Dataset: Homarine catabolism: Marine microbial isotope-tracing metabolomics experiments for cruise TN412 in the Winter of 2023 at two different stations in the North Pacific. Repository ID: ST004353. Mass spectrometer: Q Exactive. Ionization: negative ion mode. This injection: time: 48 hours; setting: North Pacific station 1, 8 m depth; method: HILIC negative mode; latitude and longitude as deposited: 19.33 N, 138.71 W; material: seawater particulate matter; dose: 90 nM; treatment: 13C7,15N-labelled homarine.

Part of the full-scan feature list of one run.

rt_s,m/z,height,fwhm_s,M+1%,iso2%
417,172.121,5.3e4,21,-,-
417,77.968,2.8e4,9,-,-
419,116.927,8.1e4,97,-,-
419,283.629,4.4e4,11,-,-
419,221.154,3.9e4,31,-,-
419,86.024,3.3e4,6,-,-
420,112.985,3.4e4,7,-,-
421,347.886,1.1e5,31,-,-
422,101.980,5.5e4,32,-,-
422,311.169,3.3e4,9,-,-
423,109.040,6.6e4,14,-,-
423,546.825,5.0e4,8,-,-
423,560.877,3.1e4,7,-,-
423,214.080,2.1e5,40,-,-
424,96.959,4.8e4,17,-,-
425,115.039,5.7e4,46,-,-
426,157.011,4.0e4,41,-,-
428,91.029,3.4e4,6,-,-
428,226.944,3.1e4,11,-,-
429,306.910,3.1e4,7,-,-
430,412.874,3.8e4,7,-,-
431,96.984,3.0e4,17,-,-
432,61.036,8.6e4,17,-,-
432,90.027,7.6e4,26,-,-
432,589.912,3.9e4,16,-,-
432,133.032,2.5e4,15,-,-
433,61.017,1.4e5,12,-,-
434,135.030,4.1e4,11,-,-
434,93.017,3.2e4,7,-,-
434,61.027,8.0e4,17,-,-
434,61.005,4.3e4,5,-,-
436,238.128,4.2e4,17,-,-
437,79.956,6.9e4,30,-,-
437,86.024,3.8e4,20,-,-
437,91.029,3.0e4,11,-,-
439,250.037,3.5e4,9,-,-
440,473.283,5.4e4,88,-,-
440,87.008,3.6e4,10,-,-
441,560.876,3.6e4,10,-,-
441,129.055,3.4e4,14,-,-
442,61.017,8.8e4,6,-,-
442,61.027,8.5e4,5,-,-
442,96.959,5.4e4,25,-,-
445,141.000,1.2e5,22,-,-
445,80.916,4.7e4,6,-,-
446,214.081,1.8e5,15,-,-
446,226.940,2.9e4,10,-,-
446,61.005,5.2e4,20,-,-
446,163.061,4.5e4,15,-,-
447,611.956,2.8e4,6,-,-
448,546.826,4.9e4,28,-,-
448,145.983,3.2e4,12,-,-
449,506.833,8.1e4,38,-,-
450,364.880,2.3e4,6,-,-
452,123.901,2.4e4,11,-,-
454,440.861,1.1e5,85,-,-
454,250.037,5.7e4,13,-,-
454,212.016,4.3e4,13,-,-
454,112.984,2.4e4,8,-,-
454,116.933,2.1e4,9,-,-
455,268.925,7.0e4,46,-,-
456,65.013,4.0e4,11,-,-
457,140.985,4.5e4,11,-,-
458,107.035,6.5e4,10,-,-
458,110.035,3.8e4,10,-,-
458,109.040,4.4e4,13,-,-
460,123.996,2.5e4,13,-,-
461,130.086,6.8e4,12,-,-
462,151.039,3.8e4,19,-,-
463,718.762,2.9e4,8,-,-
465,473.283,4.1e4,18,-,-
466,199.170,4.5e4,20,-,-
467,184.007,3.2e4,29,-,-
468,61.027,7.4e4,12,-,-
469,154.086,3.3e4,12,-,-
469,115.003,3.2e4,15,-,-
469,546.825,4.9e4,8,-,-
469,90.970,4.4e4,41,-,-
469,128.034,2.5e4,8,-,-
470,589.912,4.8e4,25,-,-
470,86.024,4.5e4,21,-,-
470,188.092,2.8e4,7,-,-
470,145.983,2.4e4,19,-,-
471,61.004,5.7e4,25,-,-
471,226.938,4.1e4,5,-,-
472,238.127,3.5e4,24,-,-
474,483.948,6.6e4,37,-,-
474,119.034,4.6e4,26,-,-
475,214.080,1.9e5,79,-,-
476,61.027,9.6e4,11,-,-
476,145.970,3.6e4,5,-,-
477,61.036,8.4e4,31,-,-
477,164.035,3.3e4,9,-,-
478,221.154,3.0e4,10,-,-
479,141.000,1.3e5,29,-,-
481,148.025,4.7e4,21,-,-
481,212.016,4.1e4,6,-,-
482,169.098,2.2e5,142,-,-
482,163.061,6.0e4,15,-,-
482,306.019,4.8e4,10,-,-
482,184.007,4.6e4,10,-,-
483,411.983,5.9e4,17,-,-
483,135.035,2.8e4,21,-,-
484,178.071,1.8e5,16,-,-
484,116.071,1.6e5,12,-,-
484,473.283,4.0e4,9,-,-
484,123.997,2.5e4,10,-,-
485,61.027,7.4e4,13,-,-
485,171.138,4.2e4,20,-,-
485,161.045,4.2e4,9,-,-
486,61.017,1.1e5,7,-,-
486,283.629,4.9e4,51,-,-
486,346.011,3.5e4,11,-,-
486,87.008,3.5e4,18,-,-
486,112.985,3.5e4,9,-,-
486,111.019,3.4e4,8,-,-
488,124.043,3.0e4,7,-,-
489,130.086,4.9e4,12,-,-
490,199.170,4.4e4,34,-,-
490,129.055,3.9e4,5,-,-
492,109.040,1.1e5,8,-,-
492,91.029,1.1e5,5,-,-
492,86.024,4.2e4,8,-,-
492,164.035,3.1e4,6,-,-
497,148.112,6.1e4,84,-,-
498,61.115,2.1e5,41,-,-
498,162.041,1.8e5,15,-,-
498,146.965,1.5e5,73,-,-
498,138.019,5.5e4,19,-,-
498,367.882,5.0e4,21,-,-
498,171.138,4.9e4,9,-,-
498,123.901,3.0e4,9,-,-
498,151.039,2.7e4,6,-,-
499,145.970,3.4e4,9,-,-
500,159.029,9.7e4,25,-,-
500,129.055,3.4e4,6,-,-
501,226.934,4.0e4,21,-,-
502,91.029,5.3e4,7,-,-
502,161.045,5.1e4,13,-,-
503,141.001,1.2e5,52,-,-
503,61.036,8.2e4,5,-,-
503,347.886,7.2e4,24,-,-
503,157.011,4.4e4,23,-,-
503,96.984,3.2e4,12,-,-
503,123.996,2.5e4,5,-,-
504,150.016,6.2e4,13,-,-
504,61.006,6.2e4,6,-,-
504,293.176,3.8e4,5,-,-
504,125.994,4.6e4,20,-,-
504,129.032,2.8e4,6,-,-
504,129.018,2.8e4,6,-,-
505,106.040,1.5e5,12,-,-
507,126.986,6.3e4,21,-,-
507,79.956,5.4e4,39,-,-
507,283.629,4.2e4,21,-,-
507,129.055,3.5e4,6,-,-
508,134.972,2.9e4,6,-,-
508,523.940,2.7e4,5,-,-
509,115.003,2.6e4,10,-,-
510,61.027,8.7e4,27,-,-
510,109.005,6.9e4,14,-,-
510,184.007,4.2e4,34,-,-
512,228.070,3.1e4,9,-,-
513,114.935,4.0e4,17,-,-
513,87.008,3.4e4,14,-,-
514,145.983,3.2e4,19,-,-
514,209.968,2.7e4,10,-,-
514,109.040,2.6e4,7,-,-
517,123.901,3.7e4,16,-,-
518,61.002,1.8e5,7,-,-
518,148.025,4.0e4,36,-,-
518,612.796,4.2e4,20,-,-
518,151.039,3.8e4,13,-,-
518,171.138,3.3e4,8,-,-
521,473.283,4.5e4,14,-,-
521,244.906,3.0e4,8,-,-
521,367.882,2.9e4,5,-,-
522,117.018,3.1e4,14,-,-
523,145.970,3.7e4,13,-,-
523,188.093,2.2e4,7,-,-
524,312.012,1.8e5,78,-,-
524,268.925,7.2e4,49,-,-
525,129.038,4.5e4,6,-,-
525,310.878,3.7e4,22,-,-
525,143.071,3.1e4,6,-,-
527,283.629,4.6e4,8,-,-
527,155.001,4.4e4,25,-,-
528,132.056,4.4e4,7,-,-
528,134.972,2.6e4,11,-,-
529,293.176,5.1e4,39,-,-
529,146.045,3.8e4,8,-,-
531,180.052,1.0e5,11,-,-
531,135.035,3.4e4,5,-,-
532,199.170,5.0e4,5,-,-
532,71.013,4.6e4,19,-,-
532,228.070,4.6e4,8,-,-
533,226.932,3.7e4,12,-,-
534,214.080,2.1e5,67,-,-
534,78.966,3.7e4,16,-,-
535,95.975,6.1e4,67,-,-
